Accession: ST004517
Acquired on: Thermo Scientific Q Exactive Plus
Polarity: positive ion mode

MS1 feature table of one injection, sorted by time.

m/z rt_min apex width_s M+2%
531.3111 11.47 4.5e5 4 -
535.5670 11.47 4.4e5 6 -
586.0932 11.47 4.3e5 6 -
597.0990 11.47 4.2e5 5 -
792.4718 11.47 3.8e5 4 -
621.1263 11.48 2.2e6 6 -
631.8818 11.48 1.7e6 5 -
620.8753 11.48 1.6e6 6 -
550.8302 11.48 7.1e5 6 -
621.6277 11.48 6.7e5 6 -
608.3569 11.48 6.6e5 6 -
627.8763 11.48 6.3e5 5 -
614.8558 11.48 6.0e5 3 -
597.3488 11.48 6.0e5 4 -
604.0996 11.48 5.7e5 5 -
608.1056 11.48 5.5e5 4 -
525.3113 11.48 5.5e5 6 -
550.5792 11.48 5.5e5 6 -
605.8632 11.48 5.4e5 5 -
605.6122 11.48 5.3e5 5 -
616.6189 11.48 5.3e5 5 -
616.8696 11.48 5.3e5 6 -
555.5885 11.48 5.1e5 6 -
525.5622 11.48 4.9e5 3 -
603.8481 11.48 4.8e5 5 -
612.6129 11.48 4.6e5 5 -
557.5805 11.48 4.5e5 6 -
546.3237 11.48 4.1e5 6 -
553.5743 11.48 3.8e5 5 -
643.1392 11.49 1.8e6 5 -
632.1327 11.49 1.8e6 6 -
642.8882 11.49 1.6e6 5 -
550.3411 11.49 7.4e5 3 -
572.8437 11.49 6.8e5 5 -
547.5752 11.49 6.7e5 3 -
638.8831 11.49 6.7e5 4 -
547.3242 11.49 6.6e5 4 -
564.0797 11.49 6.3e5 6 -
626.1125 11.49 5.9e5 4 -
630.3696 11.49 5.7e5 4 -
619.3630 11.49 5.7e5 6 -
634.6263 11.49 5.5e5 4 -
536.5684 11.49 5.4e5 3 -
568.5869 11.49 5.3e5 6 -
536.3161 11.49 5.2e5 5 -
619.1118 11.49 5.2e5 5 -
557.3293 11.49 5.2e5 11 -
625.8613 11.49 5.0e5 4 -
638.6315 11.49 4.8e5 5 -
572.5927 11.49 4.8e5 6 -
623.6196 11.49 4.8e5 5 -
630.1185 11.49 4.7e5 5 -
627.6251 11.49 4.5e5 5 -
649.6379 11.49 4.4e5 4 -
568.8378 11.49 4.2e5 5 -
634.3760 11.49 3.9e5 7 -
508.1819 11.51 1.8e6 4 -
513.1372 11.51 1.8e6 4 -
654.1457 11.51 1.6e6 5 -
665.1521 11.51 1.5e6 5 -
491.1554 11.51 1.5e6 3 -
653.8950 11.51 1.2e6 5 -
664.9014 11.51 1.1e6 5 -
558.5821 11.51 6.6e5 4 -
594.8566 11.51 6.3e5 5 -
558.3311 11.51 5.8e5 8 -
637.1187 11.51 5.8e5 4 -
649.8892 11.51 5.4e5 4 -
579.5935 11.51 5.3e5 6 -
652.3820 11.51 4.7e5 5 -
645.6324 11.51 4.5e5 4 -
648.1252 11.51 4.5e5 3 -
660.8954 11.51 4.4e5 4 -
660.6444 11.51 4.3e5 4 -
676.1588 11.52 1.3e6 4 -
687.1653 11.52 1.2e6 3 -
686.9147 11.52 9.0e5 3 -
675.9081 11.52 8.4e5 4 -
580.5949 11.52 6.8e5 6 -
569.5885 11.52 6.3e5 6 -
602.3569 11.52 6.3e5 6 -
440.3225 11.52 6.1e5 8 -
569.3375 11.52 5.9e5 6 -
601.6063 11.52 5.5e5 5 -
676.6601 11.52 5.1e5 4 -
612.3630 11.52 4.8e5 5 -
635.6280 11.52 4.6e5 5 -
659.1321 11.52 4.3e5 4 -
601.8572 11.52 3.9e5 5 -
671.9023 11.52 3.9e5 4 -
425.2328 11.53 1.8e6 3 -
579.7554 11.53 1.1e6 4 -
698.1719 11.53 9.0e5 4 -
570.9500 11.53 8.3e5 5 -
579.5549 11.53 8.1e5 5 -
570.7494 11.53 7.4e5 4 -
709.4293 11.53 7.3e5 2 -
591.3525 11.53 7.1e5 9 -
602.6081 11.53 7.1e5 6 -
709.1786 11.53 7.0e5 4 -
697.9209 11.53 6.4e5 3 -
591.6014 11.53 6.3e5 6 -
562.3458 11.53 6.2e5 6 -
720.1850 11.53 6.0e5 3 -
580.3419 11.53 5.9e5 8 -
613.3637 11.53 5.9e5 7 -
613.6146 11.53 5.7e5 5 -
571.3519 11.53 5.6e5 5 -
624.6210 11.53 5.5e5 5 -
379.2960 11.53 5.4e5 3 -
708.9280 11.53 5.2e5 4 -
646.6341 11.53 5.1e5 4 -
303.1709 11.53 5.0e5 4 -
657.6405 11.53 4.7e5 4 -
588.9632 11.53 4.5e5 4 -
719.9339 11.53 4.2e5 3 -
668.6472 11.53 4.2e5 4 -
668.3962 11.53 3.9e5 3 -
588.5605 11.55 9.6e5 5 -
597.3666 11.55 9.5e5 4 -
606.1711 11.55 9.2e5 4 -
606.3716 11.55 9.1e5 5 -
588.7613 11.55 8.8e5 5 -
562.1447 11.55 8.1e5 5 -
597.5665 11.55 7.9e5 5 -
579.9559 11.55 7.7e5 4 -
373.2743 11.55 7.2e5 4 -
605.9703 11.55 7.1e5 4 -
553.3400 11.55 7.0e5 5 -
544.5339 11.55 6.3e5 4 -
561.9441 11.55 5.8e5 5 -
544.7344 11.55 5.7e5 4 -
731.1914 11.55 5.0e5 4 -
535.7285 11.55 5.0e5 3 -
635.3789 11.55 4.8e5 8 -
624.3682 11.55 4.7e5 6 -
742.1980 11.55 4.5e5 3 -
679.4072 11.55 4.2e5 7 -
679.6536 11.55 4.1e5 4 -
598.3503 11.55 3.9e5 6 -
614.9763 11.56 9.4e5 4 -
632.5872 11.56 8.1e5 3 -
615.1769 11.56 8.0e5 4 -
571.1508 11.56 6.3e5 5 -
623.9825 11.56 6.2e5 4 -
553.5402 11.56 6.1e5 4 -
553.1384 11.56 5.6e5 5 -
632.7878 11.56 5.6e5 4 -
623.5812 11.56 4.5e5 5 -
641.7947 11.56 4.4e5 4 -
562.5470 11.56 4.3e5 4 -
580.1572 11.56 4.1e5 4 -
632.9898 11.56 4.1e5 3 -
552.2086 11.57 1.8e6 3 -
557.1639 11.57 1.2e6 4 -
650.1975 11.57 7.4e5 4 -
650.3986 11.57 6.8e5 5 -
659.0029 11.57 6.7e5 3 -
641.3931 11.57 6.7e5 4 -
659.2033 11.57 6.5e5 3 -
668.0086 11.57 6.0e5 3 -
535.1820 11.57 5.9e5 2 -
641.5932 11.57 5.8e5 4 -
504.2922 11.57 5.5e5 3 -
676.6132 11.57 5.2e5 3 -
667.8084 11.57 5.0e5 3 -
641.1912 11.57 5.0e5 3 -
676.8140 11.57 4.6e5 3 -
615.3797 11.57 3.9e5 6 -
667.6074 11.57 3.8e5 3 -
685.4199 11.59 4.1e5 2 -
454.3539 11.60 1.4e6 2 -
419.3168 11.60 1.3e6 3 -
401.3063 11.60 6.0e5 2 -
603.5388 11.60 4.0e5 5 -
610.8771 11.61 4.3e5 5 -
596.2357 11.63 1.4e6 4 -
437.3276 11.63 7.3e5 3 -
601.1898 11.63 5.2e5 3 -
260.2594 11.64 9.9e5 2 -
613.3753 11.64 3.9e5 4 -
640.2619 11.68 1.1e6 3 -
517.2448 11.68 4.5e5 3 -
355.2278 11.69 1.0e6 3 -
483.2366 11.69 9.6e5 3 -
443.2441 11.69 7.3e5 3 -
425.2334 11.69 6.0e5 3 -
385.2019 11.69 5.2e5 3 -
684.2874 11.70 2.4e6 4 8
359.2590 11.70 4.2e5 4 -
412.3068 11.70 4.1e5 3 -
728.3138 11.72 2.5e6 3 10
318.2285 11.72 4.8e5 4 -
323.1838 11.72 4.0e5 3 -
772.3395 11.75 1.7e6 4 -
447.3116 11.75 5.4e5 3 -
274.2747 11.75 4.6e5 5 -
816.3651 11.76 2.6e6 3 -
451.3425 11.76 8.2e5 4 -
698.2657 11.76 5.7e5 3 -
